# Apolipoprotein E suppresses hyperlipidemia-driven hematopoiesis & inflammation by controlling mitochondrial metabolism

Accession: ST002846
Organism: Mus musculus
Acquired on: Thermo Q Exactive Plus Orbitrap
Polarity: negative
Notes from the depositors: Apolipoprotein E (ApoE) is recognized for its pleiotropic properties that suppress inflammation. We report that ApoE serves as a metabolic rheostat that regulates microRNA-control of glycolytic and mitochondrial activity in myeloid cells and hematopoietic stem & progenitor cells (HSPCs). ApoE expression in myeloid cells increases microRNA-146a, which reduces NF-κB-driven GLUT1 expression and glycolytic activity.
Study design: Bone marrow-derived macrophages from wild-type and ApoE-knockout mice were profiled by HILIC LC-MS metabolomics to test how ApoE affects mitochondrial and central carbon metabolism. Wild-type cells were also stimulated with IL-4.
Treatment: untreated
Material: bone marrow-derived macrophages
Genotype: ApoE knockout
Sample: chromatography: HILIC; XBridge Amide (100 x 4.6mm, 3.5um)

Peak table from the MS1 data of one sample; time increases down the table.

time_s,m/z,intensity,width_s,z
236,173.046,2.2e5,10,-
236,189.077,2.2e5,14,-
236,619.292,2.2e5,7,-
238,84.952,9.6e5,12,-
238,135.971,1.7e5,14,-
238,155.874,1.5e5,12,-
238,112.986,1.2e5,15,-
238,223.020,1.2e5,9,-
238,118.970,1.1e5,9,-
240,167.932,8.8e5,5,-
240,357.156,2.4e5,10,-
240,306.120,1.2e5,9,-
240,121.944,1.0e5,7,-
240,197.093,9.0e4,10,-
240,238.994,6.8e4,8,-
241,316.141,1.9e5,9,-
241,160.912,1.5e5,22,-
241,143.021,1.1e5,12,-
241,235.974,9.2e4,15,-
241,164.072,7.1e4,17,-
243,234.976,2.3e5,57,-
243,202.027,1.3e5,22,-
243,135.921,1.1e5,15,-
243,105.019,4.8e4,7,-
245,114.936,2.9e5,17,-
245,135.895,2.9e5,7,-
245,145.051,2.7e5,20,-
245,219.875,1.4e5,17,-
245,180.088,1.0e5,27,-
245,171.885,9.4e4,51,-
245,136.049,7.3e4,10,-
247,217.878,3.4e5,12,-
247,89.044,6.2e4,9,-
248,62.001,2.8e5,7,-
248,121.039,1.2e5,103,-
248,61.475,5.9e4,43,-
248,66.018,5.8e4,22,-
250,247.899,4.9e5,36,-
250,243.889,4.4e5,20,-
250,209.936,4.3e5,25,-
250,125.900,3.4e5,12,-
250,60.976,1.5e5,46,-
250,243.798,1.2e5,46,-
250,349.038,1.0e5,14,-
250,236.971,8.9e4,15,-
252,212.955,4.4e5,22,-
252,209.866,3.9e5,13,-
252,210.060,2.9e5,20,-
252,209.966,2.2e5,34,-
252,245.882,2.0e5,37,-
252,210.578,1.7e5,29,-
252,209.929,1.5e5,24,-
252,245.885,1.5e5,25,-
252,244.687,8.1e4,41,-
252,209.726,6.7e4,17,-
253,213.951,4.1e5,29,-
253,209.869,3.0e5,22,-
253,210.034,2.8e5,14,-
253,219.978,2.8e5,24,-
253,271.119,2.4e5,20,-
253,209.933,2.1e5,13,-
253,61.970,2.1e5,10,-
253,243.916,1.9e5,45,-
253,241.899,1.8e5,31,-
253,209.985,1.7e5,36,-
253,279.233,1.1e5,29,-
253,223.873,9.7e4,19,-
253,243.114,7.4e4,14,-
255,91.030,3.0e5,7,-
255,61.888,2.6e5,20,-
255,61.983,1.9e5,10,-
255,209.322,1.8e5,19,-
255,247.918,1.7e5,48,-
255,209.915,1.3e5,31,-
255,222.874,1.2e5,34,-
255,224.871,1.1e5,34,-
255,82.030,1.1e5,175,-
255,244.039,1.0e5,36,-
255,114.020,8.2e4,51,-
257,248.894,7.6e5,26,-
257,243.912,6.0e5,46,1
257,62.985,5.3e5,38,-
257,243.910,4.7e5,41,-
257,61.937,4.2e5,12,-
257,206.975,3.9e5,20,-
257,246.901,3.6e5,32,-
257,250.892,3.4e5,27,-
257,209.632,3.2e5,14,3
257,348.870,2.5e5,50,-
257,212.944,2.4e5,34,-
257,106.918,2.1e5,24,-
257,244.004,1.8e5,37,-
257,243.883,1.6e5,22,-
257,204.000,1.6e5,29,-
257,221.875,1.5e5,31,-
257,201.900,1.5e5,29,-
257,237.950,1.4e5,24,-
257,222.952,1.3e5,39,-
257,243.760,9.3e4,48,-
257,62.024,8.9e4,12,-
258,242.920,6.6e5,26,-
258,61.975,5.1e5,17,-
258,148.970,2.1e5,45,-
258,152.911,1.8e5,31,-
258,231.944,1.6e5,50,-
258,102.056,9.4e4,24,-
258,97.041,7.0e4,33,-
258,160.062,5.8e4,17,-
260,210.265,2.9e5,22,-
260,209.837,2.2e5,32,-
260,163.956,2.0e5,26,-
260,130.992,1.9e5,36,-
260,550.772,1.5e5,36,-
260,209.324,1.3e5,31,-
260,332.136,8.9e4,10,-
260,188.904,6.6e4,24,-
262,62.001,5.7e5,17,-
262,198.914,5.5e5,27,-
262,210.030,4.2e5,20,-
262,62.089,2.4e5,19,-
262,159.887,1.8e5,32,-
262,186.906,1.7e5,22,-
262,147.963,1.2e5,32,-
262,157.977,7.8e4,12,-
262,155.072,6.4e4,15,-
263,207.066,3.9e5,26,-
263,125.900,3.0e5,17,-
263,164.938,2.5e5,41,-
263,449.821,2.2e5,48,-
263,465.795,1.1e5,39,-
263,161.885,1.0e5,26,-
263,122.025,8.2e4,177,-
263,61.762,8.0e4,9,-
263,151.040,5.7e4,9,-
263,180.042,5.0e4,17,-
263,172.143,4.9e4,19,-
265,159.966,5.2e5,55,-
265,159.919,5.1e5,38,-
265,200.910,2.2e5,29,-
265,202.080,1.2e5,27,-
265,273.134,8.3e4,12,-
267,61.976,3.6e5,12,-
267,62.089,2.8e5,21,-
267,534.798,1.7e5,46,-
267,150.921,7.9e4,29,-
267,61.980,7.4e4,43,-
267,164.072,6.4e4,155,-
269,210.032,2.3e5,19,-
269,197.093,1.2e5,142,-
269,62.024,9.0e4,19,-
269,297.279,8.8e4,26,-
270,225.999,5.5e5,9,-
270,181.015,2.7e5,10,-
270,433.847,2.4e5,48,-
270,250.057,1.8e5,38,-
270,396.088,1.4e5,57,-
270,209.840,1.1e5,19,-
270,214.833,9.7e4,31,-
270,162.911,5.7e4,24,-
272,61.990,6.8e5,26,-
272,61.975,5.2e5,16,-
272,62.006,3.9e5,17,-
272,163.912,3.0e5,34,-
272,364.844,1.8e5,50,-
272,61.992,1.6e5,24,-
272,332.896,1.6e5,45,-
272,251.890,6.6e4,12,-
272,651.727,6.0e4,9,-
272,209.982,5.6e4,19,-
274,143.992,9.4e5,55,-
274,115.921,6.1e5,39,-
274,91.030,3.0e5,24,-
274,125.900,2.6e5,22,-
274,147.963,1.5e5,12,-
274,197.155,9.7e4,27,-
274,216.096,9.6e4,19,-
274,62.217,5.4e4,16,-
274,332.136,5.2e4,17,-
274,221.067,4.9e4,61,-
275,61.975,2.8e5,21,-
275,61.991,2.1e5,16,-
275,263.892,1.7e5,46,-
275,175.061,1.4e5,26,-
275,61.995,1.2e5,9,-
277,235.953,3.0e5,9,-
277,417.873,8.1e4,17,-
277,164.944,7.7e4,19,-
277,139.051,5.4e4,48,-
279,61.971,2.9e5,21,-
279,61.995,1.1e5,7,-
279,161.963,6.5e4,16,-
279,151.061,5.5e4,24,-
279,283.119,4.8e4,17,-
279,316.922,4.6e4,21,-
281,219.007,2.5e5,12,-
281,212.835,9.9e4,26,-
281,119.039,7.5e4,21,-
281,200.024,6.6e4,55,-
281,298.060,6.2e4,35,-
281,125.036,5.8e4,73,-
282,304.079,2.0e5,38,-
282,165.020,1.7e5,38,-
282,161.921,4.9e4,7,-
282,119.070,4.3e4,12,-
284,62.001,1.8e5,14,-
284,61.953,5.8e4,26,-
284,306.120,5.2e4,52,-
284,146.025,3.4e4,31,-
286,257.103,1.1e5,29,-
286,221.801,1.1e5,69,-
286,354.053,1.0e5,36,-
286,518.824,8.3e4,12,-
286,313.931,6.3e4,10,-
286,126.020,5.6e4,9,-
286,619.779,5.0e4,21,-
286,285.207,4.9e4,36,-
286,147.947,4.5e4,28,-
286,305.172,3.9e4,26,-
286,119.000,3.8e4,50,-
288,217.878,3.8e5,12,-
288,91.030,2.9e5,10,-
288,149.995,1.8e5,125,-
288,248.973,1.6e5,161,-
288,401.241,7.2e4,28,-
288,197.853,4.2e4,7,-
288,514.325,3.4e4,17,-
289,138.890,1.7e5,28,-
289,223.798,1.4e5,38,-
289,219.875,1.3e5,12,-
289,225.796,8.9e4,45,-
289,241.217,8.4e4,100,-
289,119.030,7.7e4,33,-
289,181.035,4.0e4,59,-
291,132.900,9.8e5,29,-
291,226.011,2.1e5,19,-
291,134.889,1.3e5,21,-
291,134.899,1.1e5,19,-
291,197.808,5.7e4,16,-
291,116.080,5.7e4,43,-
291,134.937,5.4e4,24,-
291,118.030,5.0e4,85,-
291,134.902,4.9e4,10,-
291,105.960,3.7e4,23,-
291,134.838,3.7e4,10,-
293,304.026,6.1e5,53,1
293,153.869,1.4e5,23,-
293,190.859,1.1e5,16,-
293,202.153,1.0e5,54,-
293,354.087,8.5e4,43,-
293,119.039,7.1e4,31,-
293,155.035,5.9e4,28,-
293,130.059,5.6e4,35,-
293,340.071,4.6e4,23,-
293,146.908,4.5e4,35,-
293,196.853,4.4e4,9,-
293,328.071,4.1e4,19,-
293,146.972,3.9e4,17,-
293,270.778,3.9e4,21,-
293,226.801,3.6e4,9,-
293,163.061,3.6e4,33,-
295,216.881,2.0e5,14,-
295,155.866,1.2e5,19,-
295,218.877,1.1e5,14,-
295,192.856,7.4e4,14,-
295,137.918,6.8e4,29,-
296,135.921,2.1e5,26,-
296,268.049,1.5e5,47,-
296,141.011,8.6e4,16,-
296,121.025,5.8e4,10,-
296,134.853,5.6e4,23,-
296,194.856,5.0e4,16,-
296,224.804,4.4e4,22,-
296,269.249,3.6e4,26,-
296,163.908,3.1e4,19,-
298,134.865,4.6e5,24,-
298,119.947,3.4e5,40,-
298,127.113,8.7e4,48,-
298,118.041,7.7e4,23,-
298,142.041,6.6e4,78,-
298,278.001,5.9e4,17,-
298,127.015,3.4e4,26,-
300,169.834,2.1e5,23,-
300,167.837,2.0e5,23,-
300,121.944,1.4e5,36,-
300,171.832,1.2e5,21,-
300,96.009,7.6e4,113,-
300,143.036,6.4e4,19,-
300,173.110,5.7e4,16,-
300,173.108,4.4e4,36,-
300,189.862,3.6e4,9,-
300,65.999,3.5e4,7,-
302,132.868,7.2e5,28,-
302,91.030,3.2e5,100,-
302,135.020,3.0e5,48,-
302,117.929,1.3e5,52,-
302,124.002,7.9e4,103,-
302,205.087,7.5e4,57,-
302,135.945,7.1e4,74,-
302,301.104,7.0e4,45,-
302,89.044,5.6e4,139,-
302,153.092,5.1e4,57,-
302,214.117,4.5e4,31,-
302,287.223,4.2e4,29,-
302,156.945,3.8e4,19,-
302,138.860,3.6e4,17,-
302,343.140,3.5e4,14,-
302,160.936,3.5e4,19,-
302,120.994,3.3e4,21,-
302,179.093,2.9e4,12,-
303,71.014,4.1e5,33,-
303,171.111,7.6e4,35,-
303,251.052,5.8e4,24,-
303,200.093,4.3e4,12,-
303,173.126,4.3e4,17,-
303,155.008,4.1e4,24,-
303,123.057,2.8e4,16,-
305,174.085,6.3e4,55,-
305,95.025,6.0e4,151,-
305,205.051,5.6e4,28,-
305,79.030,5.0e4,45,-
305,120.032,4.5e4,55,-
305,132.057,4.1e4,28,-
305,269.212,4.0e4,33,-
305,170.833,4.0e4,16,-
305,154.088,3.2e4,23,-
305,159.993,2.9e4,19,-
307,191.072,7.4e4,61,-
307,209.118,6.4e4,43,-
307,289.102,4.6e4,16,-
307,167.878,4.2e4,40,-
307,184.982,3.9e4,22,-
307,323.117,3.1e4,26,-
307,314.980,3.0e4,16,-
308,136.863,1.8e5,28,-
308,269.080,1.1e5,35,-
308,61.020,6.0e4,35,-
308,157.971,4.6e4,21,-
308,225.150,4.3e4,19,-
308,241.051,4.2e4,19,-
308,167.038,4.2e4,38,-
308,273.098,4.1e4,28,-
308,114.921,3.3e4,14,-
308,365.164,3.3e4,14,-
308,217.989,2.7e4,14,-
310,333.092,4.6e5,28,1
310,242.176,3.7e5,28,1
310,192.049,2.2e5,26,-
310,105.046,1.5e5,146,-
310,106.041,1.2e5,158,-
310,283.120,3.5e4,42,-
312,72.993,9.4e5,55,-
312,108.902,1.3e5,48,-
312,112.923,1.3e5,120,-
312,120.057,6.5e4,96,-
312,150.056,5.0e4,21,-
314,168.067,7.8e5,19,1
315,194.906,1.8e5,47,-
315,204.043,1.1e5,15,-
315,287.150,4.6e4,24,-
315,99.045,4.2e4,26,-
315,206.041,3.9e4,9,-
315,224.033,3.1e4,9,-
317,135.045,8.3e5,47,1
317,111.020,4.3e5,36,-
317,285.077,1.1e5,38,-
317,418.042,1.0e5,29,-
317,171.109,6.3e4,31,-
317,289.166,4.8e4,57,-
319,129.019,8.8e5,26,1
319,243.124,3.1e5,45,1
319,277.060,1.3e5,35,-
319,237.077,8.8e4,60,-
319,119.032,8.5e4,31,-
319,413.141,5.6e4,22,-
319,249.991,5.0e4,16,-
319,215.056,4.5e4,24,-
319,191.056,4.2e4,35,-
319,343.213,3.6e4,28,-
319,271.041,3.5e4,10,-
320,267.091,5.0e5,50,1
320,303.049,4.6e5,112,1
320,155.108,9.3e4,43,-
320,377.164,7.8e4,31,-
320,253.075,5.6e4,52,-
320,188.065,4.9e4,48,-
320,200.003,4.7e4,52,-
320,363.148,4.1e4,24,-
320,105.960,4.0e4,7,-
320,299.187,3.5e4,26,-
322,178.844,6.5e5,10,-
322,180.842,6.4e5,10,-
322,176.817,2.5e5,41,-
322,253.106,1.8e5,31,-
322,273.207,6.5e4,47,-
322,171.097,6.4e4,9,-
322,242.034,4.9e4,33,-
322,247.993,4.5e4,19,-
322,285.111,4.2e4,17,-
322,309.138,4.1e4,24,-
322,279.233,4.1e4,24,-
